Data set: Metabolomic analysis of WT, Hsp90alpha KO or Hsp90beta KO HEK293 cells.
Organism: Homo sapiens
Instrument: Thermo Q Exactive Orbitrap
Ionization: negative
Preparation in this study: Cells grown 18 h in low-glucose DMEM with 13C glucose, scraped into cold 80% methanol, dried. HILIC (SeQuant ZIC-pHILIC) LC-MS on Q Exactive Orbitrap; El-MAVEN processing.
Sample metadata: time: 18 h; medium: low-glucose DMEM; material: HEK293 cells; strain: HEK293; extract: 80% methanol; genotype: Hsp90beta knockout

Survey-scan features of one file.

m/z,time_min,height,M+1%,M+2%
117.929,9.38,5.4e4,-,-
387.026,9.38,3.3e4,-,-
280.978,9.38,3.2e4,-,-
409.091,9.38,2.7e4,-,-
305.023,9.40,1.1e5,-,-
118.970,9.40,8.1e4,-,-
198.976,9.40,7.3e4,-,-
232.094,9.40,5.8e4,-,-
156.027,9.40,4.4e4,-,-
194.906,9.40,4.2e4,-,-
154.928,9.40,4.2e4,-,-
321.080,9.40,4.1e4,-,-
260.975,9.40,4.1e4,-,-
119.039,9.40,3.9e4,-,-
80.975,9.40,2.8e4,-,-
148.044,9.42,3.2e5,-,-
242.052,9.42,1.8e5,-,-
115.059,9.42,1.1e5,-,-
327.100,9.42,9.7e4,-,-
314.119,9.42,7.5e4,-,-
283.053,9.42,7.3e4,-,-
267.079,9.42,6.4e4,-,-
327.088,9.42,6.1e4,-,-
252.066,9.42,6.0e4,-,-
223.056,9.42,3.5e4,-,-
277.033,9.42,3.1e4,-,-
321.068,9.42,2.8e4,-,-
216.036,9.44,1.0e5,-,-
222.046,9.44,6.0e4,-,-
261.059,9.44,3.2e4,-,-
170.082,9.44,2.8e4,-,-
370.054,9.47,7.2e4,-,-
244.094,9.47,4.5e4,-,-
270.024,9.47,4.2e4,-,-
376.072,9.47,3.5e4,-,-
220.050,9.49,2.0e5,-,-
317.090,9.49,8.2e4,-,-
253.010,9.49,5.7e4,-,-
354.076,9.49,5.3e4,-,-
272.063,9.49,3.9e4,-,-
178.015,9.49,2.8e4,-,-
185.083,9.49,2.6e4,-,-
288.040,9.49,2.5e4,-,-
350.122,9.51,2.8e5,-,-
294.069,9.51,2.2e5,-,-
74.024,9.51,1.4e5,-,-
344.102,9.51,1.0e5,-,-
398.120,9.51,9.1e4,-,-
234.047,9.51,7.3e4,-,-
379.146,9.51,4.4e4,-,-
264.007,9.51,2.6e4,-,-
113.024,9.53,2.6e5,-,-
211.084,9.53,2.3e5,-,-
288.051,9.53,1.8e5,-,-
152.044,9.53,1.5e5,-,-
408.162,9.53,1.2e5,-,-
272.074,9.53,1.2e5,-,-
365.116,9.53,1.1e5,-,-
187.097,9.53,1.1e5,-,-
250.021,9.53,9.5e4,-,-
469.168,9.53,8.3e4,-,-
305.095,9.53,4.3e4,-,-
373.125,9.53,3.9e4,-,-
89.027,9.53,3.7e4,-,-
228.031,9.53,3.0e4,-,-
215.040,9.55,2.0e5,-,-
245.043,9.55,1.3e5,-,-
319.127,9.55,1.2e5,-,-
211.039,9.55,1.2e5,-,-
283.103,9.55,1.1e5,-,-
540.217,9.55,1.1e5,-,-
319.091,9.55,7.2e4,-,-
341.072,9.55,6.5e4,-,-
671.292,9.55,5.5e4,-,-
203.104,9.55,4.4e4,-,-
441.103,9.55,2.7e4,-,-
312.130,9.55,2.6e4,-,-
217.119,9.55,2.5e4,-,-
292.072,9.57,2.0e5,-,-
190.018,9.57,1.3e5,-,-
343.122,9.57,1.1e5,-,-
226.058,9.57,9.3e4,-,-
187.081,9.57,4.2e4,-,-
428.215,9.57,3.6e4,-,-
157.014,9.57,2.8e4,-,-
206.057,9.57,2.7e4,-,-
378.134,9.57,2.6e4,-,-
310.115,9.59,3.4e5,13,-
436.165,9.59,2.1e5,15,-
649.310,9.59,1.5e5,-,-
302.101,9.59,1.2e5,-,-
359.099,9.59,1.0e5,-,-
139.984,9.59,9.9e4,-,-
284.110,9.59,4.8e4,-,-
581.232,9.59,3.8e4,-,-
698.310,9.59,3.3e4,-,-
177.092,9.59,3.3e4,-,-
94.981,9.59,3.0e4,-,-
589.218,9.59,2.6e4,-,-
176.035,9.59,2.6e4,-,-
414.170,9.61,1.1e5,-,-
299.087,9.61,1.0e5,-,-
108.029,9.61,5.6e4,-,-
780.387,9.61,5.0e4,-,-
315.131,9.61,4.6e4,-,-
554.214,9.61,4.5e4,-,-
414.183,9.61,4.4e4,-,-
240.081,9.61,3.7e4,-,-
227.087,9.61,2.7e4,-,-
545.253,9.63,1.4e5,17,-
130.057,9.63,1.1e5,-,-
430.148,9.63,9.9e4,-,-
158.046,9.63,6.5e4,-,-
518.234,9.63,6.2e4,-,-
390.175,9.63,5.3e4,-,-
807.405,9.63,4.8e4,-,-
119.031,9.63,4.8e4,-,-
134.036,9.63,3.8e4,-,-
220.083,9.63,3.7e4,-,-
130.069,9.63,3.7e4,-,-
189.088,9.63,3.4e4,-,-
911.461,9.63,3.3e4,-,-
389.170,9.63,2.9e4,-,-
181.061,9.63,2.7e4,-,-
654.346,9.65,2.6e5,26,-
315.142,9.65,9.3e4,-,-
559.249,9.65,6.7e4,-,-
140.072,9.65,3.5e4,-,-
227.104,9.65,3.0e4,-,-
583.201,9.65,2.9e4,-,-
131.059,9.67,1.8e5,-,-
523.270,9.67,1.5e5,21,-
785.423,9.67,1.5e5,37,-
676.331,9.67,1.1e5,-,-
317.129,9.67,1.0e5,-,-
299.105,9.67,6.3e4,-,-
133.052,9.67,6.3e4,-,-
916.497,9.67,5.9e4,-,-
166.994,9.67,3.4e4,-,-
209.067,9.67,3.2e4,-,-
139.017,9.67,3.1e4,-,-
138.056,9.67,2.9e4,-,-
81.267,9.67,2.8e4,-,-
239.067,9.67,2.7e4,-,-
692.323,9.67,2.6e4,-,-
155.002,9.69,3.3e5,-,-
166.039,9.69,3.1e5,-,-
690.326,9.69,1.2e5,-,-
362.103,9.69,9.0e4,-,-
166.062,9.69,5.8e4,-,-
150.020,9.69,4.2e4,-,-
284.098,9.69,4.0e4,-,-
297.108,9.71,2.1e5,-,-
228.039,9.71,1.0e5,-,-
418.137,9.71,9.1e4,-,-
347.088,9.71,6.8e4,-,-
107.630,9.71,4.5e4,-,-
148.040,9.71,2.9e4,-,-
264.160,9.71,2.5e4,-,-
168.036,9.73,9.7e4,-,-
402.159,9.73,9.3e4,-,-
118.017,9.73,7.7e4,-,-
328.125,9.73,5.9e4,-,-
773.411,9.73,5.4e4,-,-
300.130,9.73,4.6e4,-,-
283.068,9.73,4.1e4,-,-
162.077,9.73,4.1e4,-,-
119.025,9.73,3.5e4,-,-
201.077,9.73,3.0e4,-,-
89.044,9.75,3.4e5,-,-
190.072,9.75,9.3e4,-,-
416.201,9.75,6.6e4,-,-
642.334,9.75,6.5e4,-,-
533.241,9.75,6.1e4,-,-
311.109,9.75,5.8e4,-,-
450.160,9.75,5.8e4,-,-
664.316,9.75,5.3e4,-,-
158.127,9.75,5.2e4,-,-
171.041,9.75,5.1e4,-,-
101.036,9.75,4.1e4,-,-
678.349,9.75,3.8e4,-,-
359.109,9.75,3.7e4,-,-
380.190,9.77,2.5e5,-,-
375.154,9.77,2.0e5,-,-
300.119,9.77,1.1e5,-,-
285.131,9.77,7.5e4,-,-
237.109,9.79,1.4e5,-,-
136.052,9.79,1.3e5,-,-
424.154,9.79,1.3e5,-,-
118.085,9.79,1.2e5,-,-
162.041,9.79,1.1e5,-,-
287.076,9.79,9.8e4,-,-
188.068,9.79,6.8e4,-,-
290.088,9.79,4.8e4,-,-
165.051,9.79,4.6e4,-,-
272.099,9.79,3.5e4,-,-
156.069,9.79,3.5e4,-,-
122.025,9.81,1.5e5,-,-
132.030,9.81,9.9e4,-,-
221.025,9.81,9.0e4,-,-
